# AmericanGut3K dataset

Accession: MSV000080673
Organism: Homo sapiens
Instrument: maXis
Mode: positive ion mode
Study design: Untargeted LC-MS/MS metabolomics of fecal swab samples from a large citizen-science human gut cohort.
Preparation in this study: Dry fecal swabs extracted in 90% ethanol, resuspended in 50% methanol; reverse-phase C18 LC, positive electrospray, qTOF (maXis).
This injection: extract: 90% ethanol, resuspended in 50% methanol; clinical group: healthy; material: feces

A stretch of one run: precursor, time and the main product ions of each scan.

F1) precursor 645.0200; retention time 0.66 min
645.0161 <999> 474.4364 <547> 274.9306 <515> 585.1708 <453> 255.9202 <437> 281.1253 <437> 594.7266 <437> 505.7740 <421> 299.0836 <375> 506.9626 <375>

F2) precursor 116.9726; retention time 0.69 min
99.9568 <999> 92.9504 <740>

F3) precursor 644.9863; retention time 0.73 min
641.5397 <999> 357.9262 <726> 384.1362 <690> 603.0127 <618> 169.0088 <600> 602.9005 <527> 524.2278 <363> 364.8873 <345> 408.9103 <345> 602.0344 <345>

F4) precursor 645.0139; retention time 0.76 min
645.0115 <999> 641.5212 <653> 514.7492 <599> 441.2494 <493> 479.8836 <413> 361.0030 <386> 472.8396 <373> 491.6795 <373> 520.3851 <373> 511.8781 <333>

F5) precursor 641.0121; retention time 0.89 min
342.2184 <999> 184.9710 <937> 602.0099 <937> 245.9413 <812> 252.9360 <749> 435.9842 <749> 204.0047 <687> 372.8024 <656> 381.7846 <593> 532.9313 <593>

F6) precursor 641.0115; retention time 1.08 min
641.0134 <999> 372.9792 <236> 416.7362 <230> 602.0167 <223> 617.9701 <203> 589.4637 <189> 614.1093 <169> 445.8394 <162> 583.9601 <162> 549.2667 <155>

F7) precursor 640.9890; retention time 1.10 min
602.0229 <999> 253.9505 <522> 443.0406 <522> 347.9276 <492> 561.9125 <492> 605.3898 <432> 538.0865 <358> 592.9521 <313> 306.7921 <283> 467.8441 <283>

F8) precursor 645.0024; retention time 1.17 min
582.2640 <999> 210.8468 <742> 287.0412 <685> 642.5117 <657> 496.6974 <600> 558.7859 <600> 371.9718 <543> 551.0424 <543> 307.9541 <514> 334.9539 <514>

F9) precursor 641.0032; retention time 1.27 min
590.7587 <999> 473.9934 <949> 575.7889 <924> 403.3961 <799> 604.8396 <575> 501.9854 <549> 593.7486 <549> 639.1330 <549> 455.9806 <524> 542.0087 <500>

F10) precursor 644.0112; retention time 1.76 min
644.0091 <999> 641.0164 <221> 602.0215 <130> 246.9714 <105> 350.8378 <88> 488.7822 <85> 570.9090 <82> 458.9662 <79> 599.1708 <71> 599.7460 <68>

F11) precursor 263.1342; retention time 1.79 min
261.1320 <999> 263.1307 <233> 159.8777 <180> 207.1647 <154> 102.9653 <136> 244.9162 <132> 246.0701 <119> 233.8598 <110> 130.0660 <97> 161.0577 <92>

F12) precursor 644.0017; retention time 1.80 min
644.0100 <999> 641.0105 <108> 557.8339 <100> 582.0084 <95> 641.5048 <92> 375.9484 <90> 622.0231 <90> 538.0309 <85> 545.8649 <79> 331.0784 <66>
